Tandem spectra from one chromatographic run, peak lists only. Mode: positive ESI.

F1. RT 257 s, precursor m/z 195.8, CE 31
#mass	Intensity
134.1	5
135.1	5
137.1	8
149.2	6
151.2	6
154.1	14
163.2	27
164.1	100
177.2	15
178.1	15

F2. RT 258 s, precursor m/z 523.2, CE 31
#mass	Intensity
229.6	3
251.7	4
273.7	4
295.6	4
305.9	5
320.6	5
335.1	4
482.3	4
502.8	3
511.7	100

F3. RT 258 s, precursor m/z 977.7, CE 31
#mass	Intensity
875.1	65
895.2	66
896.2	69
920.2	75
932.2	73
932.8	100
933.9	94
958.0	78
959.1	74
960.5	73

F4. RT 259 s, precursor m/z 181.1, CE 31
#mass	Intensity
95.2	8
107.1	10
121.1	8
133.1	63
134.2	100
135.1	77
139.2	9
145.2	9
149.0	17
163.1	52

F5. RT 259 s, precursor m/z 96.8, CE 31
#mass	Intensity
55.2	19
67.1	4
69.1	100
79.3	47
97.2	4

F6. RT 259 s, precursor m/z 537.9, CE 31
#mass	Intensity
229.6	5
251.5	5
273.6	5
305.9	5
335.1	4
349.7	6
364.5	5
502.6	5
517.4	5
526.4	100

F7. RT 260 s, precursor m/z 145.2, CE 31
#mass	Intensity
85.1	100
86.2	6
99.1	4
103.2	5
127.0	52

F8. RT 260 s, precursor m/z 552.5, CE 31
#mass	Intensity
221.1	6
251.7	7
273.5	5
295.6	5
305.8	7
320.5	7
349.8	6
517.5	5
532.0	6
541.0	100

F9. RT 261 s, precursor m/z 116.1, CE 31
#mass	Intensity
70.1	100
84.1	19

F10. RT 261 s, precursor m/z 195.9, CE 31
#mass	Intensity
133.1	4
137.2	7
151.1	5
154.2	11
163.2	19
164.0	100
167.1	4
177.1	11
178.1	11
179.1	5

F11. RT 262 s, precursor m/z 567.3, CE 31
#mass	Intensity
221.2	7
251.7	6
273.6	9
295.5	7
305.8	9
320.5	7
335.1	7
349.7	6
532.1	7
555.7	100

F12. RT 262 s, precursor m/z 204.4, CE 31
#mass	Intensity
60.2	15
126.1	8
158.1	15
161.0	42
169.0	11
172.0	16
177.1	8
179.0	8
186.0	100
187.0	69

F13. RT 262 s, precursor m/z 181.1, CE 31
#mass	Intensity
132.3	5
133.1	56
134.1	100
135.1	24
148.9	19
161.0	2
162.0	4
163.1	7

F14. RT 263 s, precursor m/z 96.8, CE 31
#mass	Intensity
55.2	73
69.1	100
79.2	10
81.3	8

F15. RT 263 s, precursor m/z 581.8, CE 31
#mass	Intensity
221.2	12
251.5	10
273.5	7
295.7	8
305.8	8
320.5	9
335.2	9
349.9	12
561.4	8
570.4	100

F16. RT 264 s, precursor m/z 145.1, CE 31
#mass	Intensity
85.1	100
86.2	6
99.2	4
103.2	5
127.1	49

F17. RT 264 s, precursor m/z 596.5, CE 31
#mass	Intensity
221.1	10
229.6	9
273.6	13
295.5	9
305.7	9
320.5	10
335.2	11
349.8	9
561.8	9
585.0	100

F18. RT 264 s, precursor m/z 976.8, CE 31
#mass	Intensity
542.3	12
665.4	8
791.0	10
865.1	26
895.3	9
902.8	9
908.9	18
912.2	10
932.9	100
946.7	6

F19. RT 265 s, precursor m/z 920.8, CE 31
#mass	Intensity
523.5	25
650.4	43
740.4	30
752.4	27
801.0	100
801.6	20
834.1	27
876.3	46
901.5	23
909.7	31

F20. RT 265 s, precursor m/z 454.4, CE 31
#mass	Intensity
319.3	18
320.3	5
352.3	11
363.3	31
364.3	44
365.3	9
408.3	100
409.3	28
410.3	84
411.3	22

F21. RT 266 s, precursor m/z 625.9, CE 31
#mass	Intensity
221.1	19
229.6	18
251.6	27
273.5	22
295.6	17
320.5	20
349.7	15
590.8	16
605.4	20
614.3	100

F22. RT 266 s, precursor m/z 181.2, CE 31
#mass	Intensity
132.1	3
133.1	57
134.1	100
135.1	24
136.1	3
149.0	18
162.0	3
163.0	5

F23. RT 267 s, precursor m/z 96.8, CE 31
#mass	Intensity
55.0	54
67.0	6
68.5	20
69.2	100
79.2	24

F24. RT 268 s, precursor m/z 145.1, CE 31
#mass	Intensity
85.1	100
86.2	6
99.1	5
103.1	5
127.0	58

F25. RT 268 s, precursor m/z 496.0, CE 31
#mass	Intensity
285.5	29
300.1	37
317.6	32
328.7	30
339.7	30
344.1	31
349.9	29
350.6	31
361.7	36
483.0	100

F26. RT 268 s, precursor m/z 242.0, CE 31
#mass	Intensity
225.1	100

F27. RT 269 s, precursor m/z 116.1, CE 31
#mass	Intensity
70.1	100
84.0	14

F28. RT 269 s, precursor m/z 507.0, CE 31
#mass	Intensity
199.2	39
243.0	74
300.2	38
329.3	48
372.5	42
377.2	41
383.5	60
488.3	57
489.3	86
493.7	100

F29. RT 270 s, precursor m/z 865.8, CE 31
#mass	Intensity
542.4	12
707.3	16
748.2	5
754.1	15
784.0	8
791.9	6
797.5	4
798.2	5
821.9	100
823.6	6

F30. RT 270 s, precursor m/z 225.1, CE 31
#mass	Intensity
119.1	5
133.1	100
134.1	9
161.1	43
162.2	4
165.1	10
174.1	21
189.1	5
207.1	50
208.2	6

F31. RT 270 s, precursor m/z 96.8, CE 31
#mass	Intensity
55.1	100
56.2	4
69.1	98
79.2	7

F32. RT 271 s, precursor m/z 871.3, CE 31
#mass	Intensity
809.9	27
825.9	100
827.0	46
837.1	39
847.6	45
848.9	40
852.2	22
853.4	24
854.4	29
859.2	18

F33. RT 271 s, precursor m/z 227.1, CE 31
#mass	Intensity
133.2	82
134.2	100
161.2	30
162.2	53
166.2	10
174.1	13
175.2	23
195.2	8
208.1	70
209.1	91

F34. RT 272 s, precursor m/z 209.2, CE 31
#mass	Intensity
133.2	16
134.1	100
135.1	26

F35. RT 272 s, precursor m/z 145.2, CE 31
#mass	Intensity
85.1	100
86.2	7
99.1	5
103.2	5
127.1	58

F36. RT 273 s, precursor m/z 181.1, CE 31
#mass	Intensity
132.3	5
133.2	59
134.2	100
135.1	21
138.2	2
149.0	21
162.0	5
163.1	5

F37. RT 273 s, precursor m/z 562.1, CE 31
#mass	Intensity
221.0	79
243.1	81
273.6	74
300.2	89
314.8	75
335.3	100
339.6	85
344.0	85
361.6	88
372.7	77

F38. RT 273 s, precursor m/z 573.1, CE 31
#mass	Intensity
221.1	100
273.5	86
295.7	85
306.0	93
320.5	90
339.6	82
344.0	85
349.8	85
361.6	72
560.2	76

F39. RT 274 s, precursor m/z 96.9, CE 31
#mass	Intensity
55.2	68
67.2	8
69.0	100
79.1	29
82.3	8
96.6	8

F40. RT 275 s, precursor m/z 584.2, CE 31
#mass	Intensity
243.0	63
270.9	67
285.6	79
300.1	73
315.0	100
328.8	65
335.2	90
344.1	71
358.7	63
564.4	68

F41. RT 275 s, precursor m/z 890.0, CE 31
#mass	Intensity
542.4	13
608.9	7
707.2	11
772.2	4
778.2	12
808.1	5
815.8	5
821.8	8
845.9	100
847.4	6

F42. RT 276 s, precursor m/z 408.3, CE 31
#mass	Intensity
173.1	28
253.2	9
288.2	14
306.2	42
307.3	8
316.2	16
334.2	8
345.3	9
362.3	100
363.3	20

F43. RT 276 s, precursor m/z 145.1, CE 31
#mass	Intensity
85.1	100
86.2	7
99.1	5
103.1	5
127.0	56

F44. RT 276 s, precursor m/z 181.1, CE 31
#mass	Intensity
132.4	6
133.1	56
134.1	100
135.1	22
138.1	2
149.0	23
161.0	2
162.0	4
163.0	6

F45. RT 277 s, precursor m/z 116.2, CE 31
#mass	Intensity
70.1	100
84.1	15

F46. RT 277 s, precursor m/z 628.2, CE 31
#mass	Intensity
221.2	74
251.6	73
265.0	61
285.6	75
300.2	82
317.9	62
335.1	100
339.6	75
349.7	61
601.7	71

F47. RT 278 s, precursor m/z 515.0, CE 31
#mass	Intensity
306.8	50
329.0	63
339.7	68
344.1	62
350.7	100
361.7	83
363.6	49
372.6	91
383.8	53
415.9	49

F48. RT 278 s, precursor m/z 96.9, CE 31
#mass	Intensity
55.1	83
68.0	2
69.1	100
79.2	64
82.3	8
87.6	3
97.0	7

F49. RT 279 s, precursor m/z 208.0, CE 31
#mass	Intensity
151.1	31
161.1	29
175.0	65
176.1	27
177.1	24
179.2	68
180.2	33
189.1	100
190.2	57
191.1	43

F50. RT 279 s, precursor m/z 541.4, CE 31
#mass	Intensity
317.7	100
328.6	85
339.8	70
350.6	66
354.8	67
361.5	100
372.8	90
383.8	93
398.5	63
416.4	73

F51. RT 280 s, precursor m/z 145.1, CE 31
#mass	Intensity
85.1	100
86.2	7
99.1	4
103.2	6
127.1	49

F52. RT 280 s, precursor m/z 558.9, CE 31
#mass	Intensity
300.2	51
317.7	58
328.6	72
339.8	72
350.7	59
361.7	69
372.4	100
380.9	57
383.7	48
398.5	89

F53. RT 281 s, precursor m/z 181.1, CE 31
#mass	Intensity
132.2	4
133.2	60
134.1	100
135.1	25
136.1	2
149.0	14
161.0	2
162.0	5
163.1	7

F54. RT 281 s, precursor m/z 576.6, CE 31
#mass	Intensity
317.8	68
328.7	70
339.6	100
350.8	78
354.7	69
361.7	76
372.9	71
383.6	72
398.6	74
407.4	77

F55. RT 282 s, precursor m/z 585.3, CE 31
#mass	Intensity
295.6	74
317.8	71
328.6	81
339.7	70
344.1	63
350.8	69
354.7	100
363.3	57
372.5	61
398.6	65

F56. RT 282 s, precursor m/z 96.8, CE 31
#mass	Intensity
53.1	4
55.2	56
68.4	18
69.2	100
70.0	6
79.2	23
81.9	7
96.5	13

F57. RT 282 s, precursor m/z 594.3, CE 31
#mass	Intensity
295.7	56
306.8	58
317.8	45
328.8	66
339.7	71
350.8	58
354.6	70
361.9	60
372.6	100
387.9	44

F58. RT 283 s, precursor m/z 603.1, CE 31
#mass	Intensity
306.8	73
317.6	71
328.6	100
339.6	79
344.0	65
350.6	73
354.9	100
361.7	58
372.5	87
398.7	60

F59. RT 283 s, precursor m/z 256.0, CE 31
#mass	Intensity
239.1	100

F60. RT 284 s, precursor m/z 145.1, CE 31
#mass	Intensity
85.1	100
86.1	6
99.0	4
103.1	5
127.1	53

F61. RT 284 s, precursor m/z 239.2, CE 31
#mass	Intensity
133.2	25
134.1	4
147.1	100
148.1	19
175.1	98
176.2	21
188.2	6
206.1	3
221.1	21
222.2	6

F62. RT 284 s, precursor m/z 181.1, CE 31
#mass	Intensity
132.1	4
133.2	65
134.1	100
135.1	23
149.0	21
161.0	3
162.0	5
163.1	6

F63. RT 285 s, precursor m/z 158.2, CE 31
#mass	Intensity
57.1	3
102.1	100
103.1	4
116.2	5
158.2	3

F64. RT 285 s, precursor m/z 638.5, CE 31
#mass	Intensity
221.2	76
243.0	68
270.7	68
300.1	71
328.5	100
339.7	69
350.6	70
361.7	74
372.3	70
383.6	69

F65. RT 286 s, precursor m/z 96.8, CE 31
#mass	Intensity
55.1	88
59.1	17
64.5	3
67.3	3
69.0	100
79.4	4

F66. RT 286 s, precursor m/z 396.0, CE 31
#mass	Intensity
153.1	100
212.1	23
264.7	44
349.2	32
350.3	58
351.2	22
363.1	31
364.1	24
377.5	35
379.2	36

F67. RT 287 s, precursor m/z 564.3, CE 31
#mass	Intensity
285.5	61
345.7	83
350.6	61
381.0	78
389.6	100
394.1	71
401.4	97
415.9	78
546.4	76
547.4	79

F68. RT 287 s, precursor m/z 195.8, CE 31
#mass	Intensity
137.1	18
138.3	14
139.1	61
149.1	31
151.1	50
154.1	44
163.1	78
164.1	100
177.1	73
178.1	54

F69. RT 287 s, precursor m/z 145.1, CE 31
#mass	Intensity
85.1	100
86.1	7
99.1	4
103.2	5
127.0	53

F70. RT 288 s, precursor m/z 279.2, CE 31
#mass	Intensity
201.1	100
202.1	11
205.0	2
219.1	3
221.2	2
279.1	8

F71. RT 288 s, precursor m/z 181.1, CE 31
#mass	Intensity
132.3	5
133.2	60
134.1	100
135.2	24
138.2	2
149.1	19
161.2	3
162.1	4
163.1	7

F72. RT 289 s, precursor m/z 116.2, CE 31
#mass	Intensity
70.1	100
84.1	16

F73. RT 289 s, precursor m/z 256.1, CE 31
#mass	Intensity
239.2	100

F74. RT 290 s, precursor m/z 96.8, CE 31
#mass	Intensity
55.2	87
69.0	100
79.1	75

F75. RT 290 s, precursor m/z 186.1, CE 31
#mass	Intensity
110.1	89
111.2	9
126.1	8
139.1	13
149.1	9
153.1	14
157.0	13
167.1	100
168.1	30
169.1	23

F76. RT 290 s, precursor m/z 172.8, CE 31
#mass	Intensity
141.1	100

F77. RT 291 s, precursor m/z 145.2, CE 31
#mass	Intensity
85.1	100
86.1	6
99.1	4
100.9	2
103.2	5
127.1	49

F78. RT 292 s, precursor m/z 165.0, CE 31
#mass	Intensity
118.0	2
132.0	13
133.1	100
134.0	5

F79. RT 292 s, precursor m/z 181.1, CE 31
#mass	Intensity
132.3	5
133.1	61
134.2	100
135.1	27
149.0	16
161.1	3
162.1	5
163.1	6

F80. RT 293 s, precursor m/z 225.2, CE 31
#mass	Intensity
83.1	4
100.1	100
101.2	4
143.1	8
207.1	3

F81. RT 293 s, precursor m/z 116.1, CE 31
#mass	Intensity
70.1	100
84.0	15

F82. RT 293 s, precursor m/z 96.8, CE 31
#mass	Intensity
55.2	27
68.3	3
69.2	100
79.2	9
97.0	6

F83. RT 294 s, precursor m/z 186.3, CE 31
#mass	Intensity
57.2	83
71.1	100
85.1	57
110.1	71
140.2	10
153.0	10
154.1	18
167.1	48
168.2	38
169.0	67

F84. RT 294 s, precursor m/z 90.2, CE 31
#mass	Intensity
58.2	4
60.3	3
61.2	3
62.0	23
72.1	100
73.2	6

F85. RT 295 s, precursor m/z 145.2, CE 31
#mass	Intensity
85.1	100
86.2	6
99.1	5
103.2	5
127.0	57

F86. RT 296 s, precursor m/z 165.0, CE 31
#mass	Intensity
118.0	2
132.0	15
133.0	100
134.0	5
147.1	2

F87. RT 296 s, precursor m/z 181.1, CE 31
#mass	Intensity
116.1	2
132.1	4
133.2	64
134.1	100
135.1	23
149.1	6
162.0	5
163.1	6

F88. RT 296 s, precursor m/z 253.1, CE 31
#mass	Intensity
133.1	14
147.2	10
161.2	61
162.1	5
189.1	42
221.1	100
225.2	5
234.3	7
235.2	21
238.8	33

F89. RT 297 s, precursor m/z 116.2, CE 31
#mass	Intensity
70.1	100
84.1	16

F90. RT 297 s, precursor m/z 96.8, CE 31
#mass	Intensity
55.2	78
69.1	100
69.7	6
79.2	12

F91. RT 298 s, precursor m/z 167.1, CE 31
#mass	Intensity
120.1	19
121.1	6
123.1	3
125.1	2
134.9	100
138.1	2
139.1	2
149.1	6
152.9	3

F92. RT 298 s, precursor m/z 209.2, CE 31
#mass	Intensity
167.1	2
194.1	100
195.2	10
209.2	68

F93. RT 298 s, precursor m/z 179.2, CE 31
#mass	Intensity
81.1	24
95.1	54
105.1	18
109.2	100
119.1	33
121.1	38
123.0	51
133.1	19
135.1	17
161.1	35

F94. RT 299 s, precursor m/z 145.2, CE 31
#mass	Intensity
85.1	100
86.2	7
99.2	4
103.1	6
127.0	58

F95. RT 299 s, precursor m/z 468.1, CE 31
#mass	Intensity
383.3	37
393.3	22
435.2	18
436.4	9
437.3	11
449.2	22
450.4	41
451.2	100
458.6	22
459.5	11

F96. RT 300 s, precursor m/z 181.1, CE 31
#mass	Intensity
96.1	9
109.1	8
110.2	13
120.1	6
133.2	64
134.1	100
135.1	22
149.0	10
162.1	11
163.1	8

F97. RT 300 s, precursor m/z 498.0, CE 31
#mass	Intensity
430.6	33
451.1	45
452.2	33
465.2	83
466.2	29
479.2	100
480.2	59
481.1	41
482.3	31
488.5	54

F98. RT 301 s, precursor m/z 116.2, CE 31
#mass	Intensity
70.1	100
84.0	15

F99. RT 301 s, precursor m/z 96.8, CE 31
#mass	Intensity
55.3	82
69.1	100
79.2	54
97.1	20

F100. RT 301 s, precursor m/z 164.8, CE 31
#mass	Intensity
132.0	9
133.0	100
134.0	2

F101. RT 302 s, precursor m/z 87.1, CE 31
#mass	Intensity
55.1	55
57.1	8
59.2	3
69.1	100
87.2	2

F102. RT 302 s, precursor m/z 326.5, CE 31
#mass	Intensity
186.2	32
187.3	3
250.2	2
251.0	2
279.1	1
293.2	2
307.3	2
308.3	2
309.1	4
326.4	100

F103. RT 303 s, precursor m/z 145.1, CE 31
#mass	Intensity
85.1	100
86.1	6
99.1	5
103.1	6
127.1	61

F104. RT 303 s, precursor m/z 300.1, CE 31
#mass	Intensity
267.2	3
268.0	2
281.1	6
283.1	100

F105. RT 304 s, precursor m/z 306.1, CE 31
#mass	Intensity
145.0	10
217.0	6
259.1	5
271.1	39
273.0	11
274.1	4
275.1	5
287.2	21
288.3	20
289.0	100

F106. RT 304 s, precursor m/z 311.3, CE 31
#mass	Intensity
167.1	100
265.2	18
275.0	18
278.2	20
279.0	69
280.1	18
283.1	21
292.1	30
293.2	96
294.5	15

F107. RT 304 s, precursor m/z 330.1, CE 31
#mass	Intensity
255.2	2
283.1	2
295.1	100
297.1	2
311.1	4
312.4	5
313.2	3

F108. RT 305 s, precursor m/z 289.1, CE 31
#mass	Intensity
100.1	2
118.2	11
144.2	9
145.1	8
242.2	2
243.1	4
256.1	2
257.1	6
270.2	100
271.2	30

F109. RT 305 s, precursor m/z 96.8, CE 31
#mass	Intensity
55.2	100
68.3	19
69.1	27

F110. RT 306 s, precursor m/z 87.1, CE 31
#mass	Intensity
55.1	100
57.2	10
69.2	76
87.2	3

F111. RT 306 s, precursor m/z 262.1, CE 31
#mass	Intensity
215.1	24
217.1	30
219.1	46
229.0	58
230.0	59
233.1	80
243.1	100
244.1	53
245.1	42
262.2	37

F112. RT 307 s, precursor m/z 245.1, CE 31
#mass	Intensity
227.1	100
245.0	3

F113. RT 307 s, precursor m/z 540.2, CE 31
#mass	Intensity
283.2	26
493.1	30
507.2	60
509.3	36
521.2	100
522.3	73
523.3	83
524.6	27
527.2	23
527.9	28

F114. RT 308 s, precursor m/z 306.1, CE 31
#mass	Intensity
145.1	8
216.4	6
217.1	5
246.2	2
259.2	3
273.0	4
287.1	6
288.4	22
289.0	100

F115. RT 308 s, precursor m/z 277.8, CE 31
#mass	Intensity
201.2	47
217.3	9
219.1	47
221.2	8
231.1	10
235.2	41
241.2	38
245.0	19
259.1	100
260.1	27

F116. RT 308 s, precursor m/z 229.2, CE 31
#mass	Intensity
109.2	4
154.3	26
155.1	100
173.1	9

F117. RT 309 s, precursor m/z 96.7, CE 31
#mass	Intensity
55.2	69
69.2	100
70.0	3
79.2	3

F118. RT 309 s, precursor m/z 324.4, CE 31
#mass	Intensity
100.1	34
113.1	11
221.2	9
280.3	7
286.3	8
287.3	19
288.3	20
305.3	28
306.3	100
307.4	9

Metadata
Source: Rattus norvegicus
Acquired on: Thermo Q Exactive Orbitrap
Material: brain tissue
Method: positive mode, reversed phase C18-PFP
Sample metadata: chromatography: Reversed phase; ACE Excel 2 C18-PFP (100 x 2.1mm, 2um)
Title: Cocaine administration and withdrawal
